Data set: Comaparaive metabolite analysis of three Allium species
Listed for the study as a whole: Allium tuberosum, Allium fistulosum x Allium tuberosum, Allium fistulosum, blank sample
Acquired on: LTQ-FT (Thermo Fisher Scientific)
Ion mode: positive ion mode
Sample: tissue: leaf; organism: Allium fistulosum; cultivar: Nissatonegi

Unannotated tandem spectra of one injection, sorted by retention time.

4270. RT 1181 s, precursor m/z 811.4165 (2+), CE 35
666.113 22%
666.937 6%
680.082 79%
681.122 10%
722.709 24%
727.545 6%
736.374 86%
737.040 100%
738.044 5%
788.124 25%
788.986 10%
793.283 9%
794.104 8%
801.714 11%
994.424 5%
1065.643 11%
1066.683 6%
1164.560 26%
1165.644 17%
1166.596 6%
1221.555 11%
1222.559 8%

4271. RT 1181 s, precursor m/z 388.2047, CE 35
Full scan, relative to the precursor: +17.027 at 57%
340.027 10%
340.999 12%
352.032 66%
353.911 5%
354.955 72%
356.848 44%
369.779 64%
371.948 9%
372.944 100%

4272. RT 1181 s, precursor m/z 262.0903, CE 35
133.045 15%
179.105 20%
185.089 11%
191.772 13%
200.208 12%
207.011 43%
216.151 52%
218.873 19%
221.058 66%
230.253 13%
231.882 12%
234.102 40%
234.817 16%
236.037 15%
238.969 25%
240.872 16%
244.165 87%
245.145 24%
246.023 51%
247.016 100%
248.156 23%
260.134 14%

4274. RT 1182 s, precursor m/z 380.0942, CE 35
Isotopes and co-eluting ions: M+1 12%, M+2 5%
188.023 5%
251.062 100%
305.120 9%
311.942 27%

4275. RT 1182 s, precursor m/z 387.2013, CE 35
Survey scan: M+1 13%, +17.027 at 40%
339.019 11%
339.983 11%
350.141 6%
351.066 72%
353.152 7%
354.003 71%
355.804 48%
357.810 4%
368.104 6%
368.838 63%
371.148 23%
371.961 100%
373.745 4%

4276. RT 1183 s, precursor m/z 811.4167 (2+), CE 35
665.766 7%
666.578 7%
680.081 53%
681.009 12%
722.599 14%
728.179 6%
736.564 100%
737.433 19%
788.143 18%
789.126 4%
793.119 7%
793.858 5%
801.776 8%
1065.487 7%
1066.513 5%
1164.525 17%
1165.629 11%
1221.577 8%
1222.558 6%

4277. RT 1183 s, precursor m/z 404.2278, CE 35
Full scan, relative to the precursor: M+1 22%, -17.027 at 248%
207.169 10%
225.131 12%
242.200 9%
289.238 9%
302.101 12%
311.995 14%
315.876 8%
330.056 71%
331.103 17%
347.925 15%
357.987 57%
359.063 11%
360.358 11%
363.874 24%
376.070 100%
378.362 20%
380.686 15%
386.086 79%
387.058 22%
387.951 16%
389.204 15%
396.120 23%

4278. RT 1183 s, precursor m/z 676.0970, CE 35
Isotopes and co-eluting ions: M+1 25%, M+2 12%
219.171 9%
348.106 100%
397.068 14%

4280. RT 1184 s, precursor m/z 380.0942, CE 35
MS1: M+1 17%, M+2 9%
188.097 5%
251.020 100%
305.079 8%
312.003 5%

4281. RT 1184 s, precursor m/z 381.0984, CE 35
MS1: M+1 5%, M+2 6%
251.015 52%
251.989 100%
306.049 11%
312.996 6%

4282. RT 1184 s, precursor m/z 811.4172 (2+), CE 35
666.109 13%
666.941 4%
680.085 73%
680.993 14%
722.427 10%
723.129 13%
727.737 7%
736.284 81%
737.040 100%
788.134 27%
788.993 9%
793.203 11%
794.126 6%
801.696 7%
994.534 7%
1065.525 11%
1066.523 7%
1164.501 24%
1165.521 15%
1166.564 5%
1221.528 10%
1222.531 5%

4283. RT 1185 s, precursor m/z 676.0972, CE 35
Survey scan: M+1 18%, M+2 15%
219.063 7%
307.044 5%
348.128 100%
396.833 13%

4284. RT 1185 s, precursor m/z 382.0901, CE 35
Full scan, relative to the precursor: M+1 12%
190.104 5%
251.095 13%
252.194 19%
253.012 100%
307.072 8%
314.009 5%

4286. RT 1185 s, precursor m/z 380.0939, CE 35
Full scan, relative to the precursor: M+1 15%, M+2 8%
188.057 6%
251.066 100%
304.976 10%

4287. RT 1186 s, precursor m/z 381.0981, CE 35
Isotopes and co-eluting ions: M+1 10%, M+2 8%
188.038 5%
189.099 5%
251.069 54%
252.063 100%
306.036 12%

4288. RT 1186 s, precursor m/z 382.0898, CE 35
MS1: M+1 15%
190.022 5%
251.039 10%
252.176 20%
253.037 100%
306.942 12%

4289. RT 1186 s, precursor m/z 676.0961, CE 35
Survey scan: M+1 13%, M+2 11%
219.085 8%
307.032 6%
348.162 100%
396.948 14%

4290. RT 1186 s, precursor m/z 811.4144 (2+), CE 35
666.123 10%
680.035 45%
681.014 9%
722.349 6%
723.079 7%
736.587 100%
737.500 21%
787.836 11%
788.504 12%
793.209 8%
801.724 6%
1065.562 8%
1164.524 19%
1165.572 8%
1221.553 6%

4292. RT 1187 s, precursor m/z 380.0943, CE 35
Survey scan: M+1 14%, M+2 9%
188.036 6%
251.118 100%
305.106 8%

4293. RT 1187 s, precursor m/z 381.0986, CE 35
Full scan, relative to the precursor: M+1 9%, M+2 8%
189.084 4%
251.087 60%
252.079 100%
306.054 11%

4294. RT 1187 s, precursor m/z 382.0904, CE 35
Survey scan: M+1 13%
190.079 4%
251.013 14%
252.205 24%
253.030 100%
307.125 9%

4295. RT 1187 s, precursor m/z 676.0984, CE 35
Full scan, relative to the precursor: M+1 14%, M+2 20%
219.119 11%
307.024 7%
348.147 100%
397.060 10%

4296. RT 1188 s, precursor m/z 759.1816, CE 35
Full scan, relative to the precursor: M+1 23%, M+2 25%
250.992 26%
281.317 10%
380.103 100%
683.826 6%

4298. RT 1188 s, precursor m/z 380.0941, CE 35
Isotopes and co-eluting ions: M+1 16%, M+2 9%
188.131 4%
251.036 100%
305.012 8%

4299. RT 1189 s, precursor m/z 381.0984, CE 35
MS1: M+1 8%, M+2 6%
189.151 4%
251.072 56%
252.044 100%
306.020 9%

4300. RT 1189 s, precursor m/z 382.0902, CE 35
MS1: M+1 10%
190.128 5%
251.071 16%
252.192 24%
253.012 100%
307.111 9%

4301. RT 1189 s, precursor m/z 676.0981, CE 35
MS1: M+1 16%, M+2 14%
219.077 9%
307.062 6%
348.181 100%
397.119 8%

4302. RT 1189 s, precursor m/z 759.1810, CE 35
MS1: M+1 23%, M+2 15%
251.207 15%
281.009 18%
282.122 7%
380.105 100%
417.190 5%
454.161 4%
503.210 9%
504.380 5%
675.268 5%
677.361 7%
735.532 5%
749.500 4%

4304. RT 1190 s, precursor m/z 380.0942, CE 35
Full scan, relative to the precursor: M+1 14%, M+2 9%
188.140 5%
251.033 100%
305.100 8%
312.015 5%

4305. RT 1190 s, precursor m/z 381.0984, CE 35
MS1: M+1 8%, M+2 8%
189.113 4%
251.060 58%
252.013 100%
306.044 9%
313.076 6%

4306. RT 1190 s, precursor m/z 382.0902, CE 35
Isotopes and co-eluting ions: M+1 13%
190.088 5%
251.028 21%
252.148 34%
253.039 100%
307.045 10%
313.932 5%

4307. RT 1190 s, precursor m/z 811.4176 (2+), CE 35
666.083 11%
680.145 50%
681.064 7%
722.328 4%
722.980 10%
728.065 5%
736.607 100%
737.466 21%
788.114 19%
789.067 7%
793.188 9%
794.119 7%
801.643 4%
1065.479 7%
1164.592 16%
1165.521 11%
1166.574 5%
1221.591 7%
1222.574 5%

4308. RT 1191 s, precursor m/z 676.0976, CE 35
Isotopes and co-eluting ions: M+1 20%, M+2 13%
219.134 12%
307.056 5%
348.100 100%
397.099 10%

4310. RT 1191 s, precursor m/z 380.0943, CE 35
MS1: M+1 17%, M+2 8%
188.070 5%
251.042 100%
305.106 8%
312.002 8%

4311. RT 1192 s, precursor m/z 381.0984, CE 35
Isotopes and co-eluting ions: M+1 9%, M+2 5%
189.108 5%
251.083 59%
252.076 100%
306.145 11%
313.074 8%

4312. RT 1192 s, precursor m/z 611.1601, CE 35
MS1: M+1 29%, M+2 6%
195.038 7%
287.197 30%
366.264 6%
369.259 5%
397.230 26%
398.276 57%
399.354 7%
435.939 5%
437.182 7%
448.371 41%
449.194 100%
450.213 8%
578.243 18%
579.286 4%

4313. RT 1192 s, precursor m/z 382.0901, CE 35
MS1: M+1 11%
190.014 6%
251.052 14%
252.198 28%
253.124 100%
307.044 9%
313.977 9%

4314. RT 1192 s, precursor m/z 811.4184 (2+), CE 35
665.795 6%
666.477 8%
679.929 28%
680.545 27%
722.639 12%
727.777 5%
736.653 100%
737.519 13%
788.114 16%
788.934 5%
793.571 7%
801.702 6%
1065.448 7%
1066.519 6%
1164.541 18%
1165.591 6%
1221.562 7%

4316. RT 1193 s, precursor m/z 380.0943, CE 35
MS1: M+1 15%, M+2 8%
188.103 6%
251.040 100%
305.032 8%
311.996 11%

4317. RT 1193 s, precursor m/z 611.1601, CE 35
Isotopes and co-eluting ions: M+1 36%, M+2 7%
287.111 33%
397.252 11%
398.291 21%
449.042 100%
450.222 4%
578.232 9%

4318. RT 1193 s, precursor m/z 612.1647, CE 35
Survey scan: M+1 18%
195.084 6%
196.111 5%
287.225 34%
288.227 19%
367.334 6%
369.118 6%
370.447 4%
397.393 14%
398.289 30%
399.242 39%
400.337 5%
437.229 5%
438.260 7%
449.045 81%
450.172 100%
451.189 6%
579.192 24%
594.222 4%

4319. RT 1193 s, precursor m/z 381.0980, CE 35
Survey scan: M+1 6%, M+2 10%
188.043 4%
189.093 5%
251.067 64%
252.068 100%
306.050 11%
311.874 6%
312.945 18%

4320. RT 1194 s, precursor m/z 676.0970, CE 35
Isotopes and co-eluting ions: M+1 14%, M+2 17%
219.193 9%
348.056 100%
396.888 10%

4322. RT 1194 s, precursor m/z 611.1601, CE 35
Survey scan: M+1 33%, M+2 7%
287.172 41%
397.225 7%
398.230 15%
448.463 14%
449.107 100%
578.255 5%

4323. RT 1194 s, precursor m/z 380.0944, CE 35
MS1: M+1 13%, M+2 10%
188.044 5%
251.073 100%
305.092 9%
311.951 17%

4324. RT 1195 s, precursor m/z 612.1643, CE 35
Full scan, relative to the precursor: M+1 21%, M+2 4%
195.216 4%
287.126 51%
288.161 12%
397.261 10%
398.268 25%
399.313 34%
437.061 4%
438.196 4%
448.324 11%
449.108 100%
450.193 63%
579.162 16%
593.180 4%

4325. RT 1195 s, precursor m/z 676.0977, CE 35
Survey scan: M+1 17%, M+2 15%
219.149 8%
348.146 100%
396.861 13%

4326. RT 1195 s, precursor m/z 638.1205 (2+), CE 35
287.078 27%
449.039 80%
491.047 10%
503.117 18%
610.845 32%
663.067 5%
664.529 49%
665.196 100%
788.900 8%
827.081 10%
950.036 14%
950.844 48%
1112.307 10%
1112.933 15%

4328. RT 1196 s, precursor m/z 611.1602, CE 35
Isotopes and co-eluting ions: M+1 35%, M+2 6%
287.080 39%
397.261 7%
398.261 16%
448.389 11%
449.136 100%
578.357 5%

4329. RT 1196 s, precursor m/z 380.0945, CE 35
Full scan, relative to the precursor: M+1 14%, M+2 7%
188.077 6%
251.026 100%
305.087 9%
312.049 27%

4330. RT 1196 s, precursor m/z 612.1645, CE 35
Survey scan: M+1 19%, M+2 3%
195.122 8%
196.133 8%
236.210 5%
287.109 24%
288.135 15%
366.255 5%
367.294 6%
370.265 4%
397.225 24%
398.298 38%
399.268 46%
400.305 5%
437.166 5%
438.185 5%
448.377 12%
449.216 62%
450.174 100%
451.323 8%
579.297 21%
593.412 4%

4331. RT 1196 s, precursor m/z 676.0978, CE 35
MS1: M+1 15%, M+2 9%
219.191 8%
307.076 4%
348.091 100%
397.122 9%

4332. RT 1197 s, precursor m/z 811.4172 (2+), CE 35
665.798 8%
666.398 6%
680.110 50%
681.021 12%
722.679 12%
723.487 5%
727.638 4%
728.509 4%
736.615 100%
737.504 24%
787.814 10%
788.567 16%
793.457 7%
801.697 7%
1065.499 7%
1066.527 5%
1164.521 13%
1165.497 12%
1221.622 5%
1222.606 5%

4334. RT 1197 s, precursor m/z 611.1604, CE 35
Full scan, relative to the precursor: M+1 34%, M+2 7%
287.110 36%
397.235 11%
398.268 24%
448.455 19%
449.191 100%
578.203 8%

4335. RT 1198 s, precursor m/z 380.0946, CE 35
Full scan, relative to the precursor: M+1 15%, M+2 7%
188.127 5%
251.017 100%
305.013 8%
311.927 43%

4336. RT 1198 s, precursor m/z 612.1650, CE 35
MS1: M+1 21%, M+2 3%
195.137 10%
196.080 6%
237.165 4%
287.064 37%
288.184 9%
366.298 5%
367.251 7%
369.253 5%
370.213 7%
397.236 25%
398.277 42%
399.231 60%
400.308 6%
436.007 7%
437.206 9%
438.238 9%
448.354 20%
449.150 78%
450.149 100%
451.279 7%
579.347 28%
593.130 5%

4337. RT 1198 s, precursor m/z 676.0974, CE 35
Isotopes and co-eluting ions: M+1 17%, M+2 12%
219.117 10%
307.114 6%
348.105 100%
397.047 10%

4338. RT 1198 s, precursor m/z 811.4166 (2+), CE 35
666.142 18%
680.108 76%
681.034 18%
722.430 11%
723.115 14%
728.237 8%
736.330 83%
736.999 100%
737.899 9%
788.109 21%
789.080 9%
793.497 10%
801.641 9%
994.537 4%
995.553 4%
1065.506 12%
1066.586 9%
1164.548 21%
1165.569 13%
1166.643 5%
1221.597 12%
1222.561 8%

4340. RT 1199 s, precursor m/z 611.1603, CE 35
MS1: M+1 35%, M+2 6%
195.074 6%
287.066 28%
366.243 5%
369.239 5%
397.213 20%
398.213 46%
399.279 7%
437.125 6%
448.414 32%
449.188 100%
450.287 7%
578.240 15%

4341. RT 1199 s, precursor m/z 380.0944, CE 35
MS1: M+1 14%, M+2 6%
188.151 5%
251.068 100%
305.055 11%
311.979 49%

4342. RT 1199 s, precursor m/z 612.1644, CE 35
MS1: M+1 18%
195.226 10%
196.125 8%
287.098 28%
288.249 11%
365.185 6%
366.335 5%
367.311 5%
369.217 5%
370.308 7%
397.223 21%
398.255 33%
399.228 54%
400.216 7%
437.253 6%
438.170 8%
449.087 100%
450.195 91%
451.189 8%
523.388 5%
579.311 24%
580.375 7%
593.260 5%

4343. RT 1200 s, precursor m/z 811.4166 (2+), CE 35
665.900 6%
666.520 7%
680.098 40%
680.996 12%
722.794 14%
727.989 5%
736.608 100%
737.558 15%
788.119 17%
789.001 5%
793.094 6%
801.709 7%
1065.495 8%
1066.498 4%
1164.549 14%
1165.496 10%
1221.627 6%

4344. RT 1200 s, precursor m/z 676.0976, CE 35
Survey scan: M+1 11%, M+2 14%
219.111 8%
307.102 5%
348.067 100%
397.083 11%
